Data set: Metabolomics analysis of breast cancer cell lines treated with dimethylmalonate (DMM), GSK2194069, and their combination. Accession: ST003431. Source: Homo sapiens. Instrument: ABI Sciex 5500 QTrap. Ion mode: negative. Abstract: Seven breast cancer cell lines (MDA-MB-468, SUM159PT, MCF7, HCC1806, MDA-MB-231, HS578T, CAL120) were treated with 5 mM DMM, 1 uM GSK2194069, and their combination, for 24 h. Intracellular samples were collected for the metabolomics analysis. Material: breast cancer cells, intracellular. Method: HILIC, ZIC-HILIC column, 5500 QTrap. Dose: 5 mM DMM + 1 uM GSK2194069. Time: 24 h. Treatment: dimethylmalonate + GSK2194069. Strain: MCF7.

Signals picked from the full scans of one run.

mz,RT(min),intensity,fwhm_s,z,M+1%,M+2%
253.217,0.76,3.5e3,3,-,-,-
255.230,1.35,4.3e5,16,-,-,-
253.217,1.36,5.8e4,27,-,-,-
227.202,1.36,2.2e4,15,-,-,-
269.249,1.36,1.9e4,21,-,-,-
93.035,1.44,1.2e3,3,-,-,-
78.960,1.60,1.5e3,11,-,-,-
93.035,1.65,1.9e4,5,-,-,-
195.045,1.65,1.0e4,4,-,-,-
78.960,1.68,1.7e3,5,-,-,-
93.035,2.22,4.8e3,10,-,-,-
195.045,2.26,3.6e3,4,-,-,-
78.960,2.29,4.1e2,7,-,-,-
59.014,2.59,9.4e5,120,-,-,-
93.035,2.74,9.0e4,5,-,-,-
195.045,2.74,4.3e4,5,-,-,-
73.030,2.78,4.3e6,3,-,-,-
88.052,2.78,2.4e5,5,-,-,-
78.960,2.80,2.4e3,4,-,-,-
78.960,2.82,3.4e3,9,-,-,-
78.960,2.91,1.1e3,3,-,-,-
71.014,3.10,4.9e4,25,-,-,-
87.009,3.10,3.7e4,25,-,-,-
78.960,3.15,6.1e2,11,-,-,-
147.045,3.82,1.5e5,19,-,-,-
78.960,3.82,1.6e3,6,-,-,-
78.960,3.95,1.5e3,8,-,-,-
78.960,4.07,7.5e2,5,-,-,-
78.960,4.16,1.9e3,3,-,-,-
78.960,4.30,1.6e3,11,-,-,-
408.011,4.46,7.5e2,7,-,-,-
78.960,4.52,5.3e3,4,-,-,-
408.011,4.58,5.0e2,4,-,-,-
78.960,4.70,4.2e4,12,-,-,-
408.011,4.72,3.7e3,11,-,-,-
78.960,4.76,4.6e4,3,-,-,-
78.960,4.83,2.4e4,4,-,-,-
78.960,4.84,1.9e4,3,-,-,-
78.960,4.88,1.6e4,4,-,-,-
78.960,4.93,6.3e3,2,-,-,-
120.012,4.95,3.6e4,21,-,-,-
408.011,4.99,8.0e2,4,-,-,-
78.960,5.02,1.3e3,5,-,-,-
408.011,5.08,8.8e2,11,-,-,-
408.011,5.25,7.3e2,17,-,-,-
78.960,5.27,1.6e3,5,-,-,-
78.960,5.35,2.1e3,4,-,-,-
78.960,5.41,1.1e4,6,-,-,-
78.960,5.44,2.1e4,3,-,-,-
408.011,5.44,1.0e4,4,-,-,-
120.012,5.46,3.0e4,14,-,-,-
78.960,5.47,3.5e4,3,-,-,-
87.009,5.49,4.7e3,21,-,-,-
78.960,5.51,5.6e4,3,-,-,-
79.957,5.54,1.0e3,22,-,-,-
78.960,5.56,7.2e4,3,-,-,-
408.011,5.56,2.7e4,6,-,-,-
408.011,5.61,2.3e4,7,-,-,-
78.960,5.63,6.2e4,5,-,-,-
78.960,5.66,1.1e3,8,-,-,-
78.960,5.70,2.3e4,4,-,-,-
78.960,5.72,2.1e4,3,-,-,-
78.960,5.75,1.2e4,4,-,-,-
78.960,5.77,9.8e3,4,-,-,-
78.960,5.79,7.6e3,5,-,-,-
78.960,5.80,6.9e3,4,-,-,-
78.960,5.86,5.0e3,4,-,-,-
78.960,5.89,4.4e3,4,-,-,-
408.011,5.89,2.3e3,10,-,-,-
272.900,6.09,1.2e5,13,-,-,-
78.960,6.11,2.8e3,8,-,-,-
78.960,6.15,5.1e3,9,-,-,-
78.960,6.22,1.3e4,8,-,-,-
88.040,6.31,3.4e5,10,-,-,-
78.960,6.31,5.6e4,7,-,-,-
408.011,6.31,2.4e4,14,-,-,-
102.056,6.32,4.9e6,14,-,-,-
128.035,6.32,1.4e6,14,-,-,-
88.040,6.34,3.1e5,8,-,-,-
78.960,6.34,6.5e4,10,-,-,-
78.960,6.36,6.2e4,7,-,-,-
88.040,6.40,1.5e5,4,-,-,-
408.011,6.42,1.6e4,6,-,-,-
79.957,6.43,5.8e6,13,-,-,-
78.960,6.47,2.3e4,6,-,-,-
78.960,6.51,1.5e4,5,-,-,-
78.960,6.55,6.6e3,4,-,-,-
408.011,6.57,2.9e3,4,-,-,-
115.004,6.62,1.5e5,16,-,-,-
88.040,6.65,6.4e5,9,-,-,-
88.040,6.69,4.4e5,15,-,-,-
78.960,6.77,2.2e3,5,-,-,-
115.004,6.79,5.4e4,7,-,-,-
78.960,6.79,1.3e3,14,-,-,-
71.014,6.83,2.5e4,5,-,-,-
78.960,6.83,2.7e3,6,-,-,-
73.033,6.85,2.9e6,14,-,-,-
99.009,6.85,3.5e5,14,-,-,-
71.014,6.89,1.8e4,6,-,-,-
272.900,6.91,1.2e3,7,-,-,-
78.960,6.93,2.0e3,13,-,-,-
71.014,6.95,2.0e4,8,-,-,-
128.035,7.03,4.6e3,8,-,-,-
78.960,7.03,1.3e3,6,-,-,-
408.011,7.08,9.8e2,5,-,-,-
120.012,7.13,1.6e4,5,-,-,-
120.012,7.24,2.5e4,14,-,-,-
74.007,7.24,8.3e3,11,-,-,-
78.960,7.24,3.4e3,7,-,-,-
78.960,7.32,1.4e3,21,-,-,-
408.011,7.34,6.1e2,11,-,-,-
71.014,7.45,1.2e5,14,-,-,-
115.004,7.47,1.2e6,12,-,-,-
71.014,7.47,4.2e5,12,-,-,-
408.011,7.47,7.4e2,7,-,-,-
79.957,7.49,1.0e4,5,-,-,-
408.011,7.57,1.1e3,16,-,-,-
78.960,7.65,2.2e3,10,-,-,-
88.040,7.88,9.7e3,61,-,-,-
78.960,7.88,1.7e3,9,-,-,-
408.011,7.92,2.9e4,8,-,-,-
78.960,7.94,3.8e3,12,-,-,-
408.011,7.96,3.6e4,5,-,-,-
426.020,7.99,1.9e4,13,-,-,-
408.011,8.01,3.2e4,6,-,-,-
78.960,8.01,4.7e3,6,-,-,-
408.011,8.21,3.7e3,5,-,-,-
78.960,8.26,3.1e3,10,-,-,-
78.960,8.36,3.2e3,5,-,-,-
408.011,8.76,3.8e2,7,-,-,-
173.009,8.81,1.3e5,38,-,-,-
111.009,8.85,1.5e6,25,-,-,-
78.960,8.88,2.2e3,4,-,-,-
78.960,8.96,2.2e3,16,-,-,-
408.011,9.03,3.7e2,5,-,-,-
78.960,9.11,1.5e3,4,-,-,-
78.960,9.31,1.6e3,6,-,-,-
78.960,9.37,7.6e2,9,-,-,-
78.960,9.63,8.7e2,3,-,-,-
156.078,12.12,8.4e1,17,-,-,-
156.078,12.22,8.4e1,17,-,-,-
131.083,12.97,5.3e5,20,-,-,-
156.078,12.97,3.3e4,20,-,-,-
173.009,15.59,5.1e3,35,-,-,-
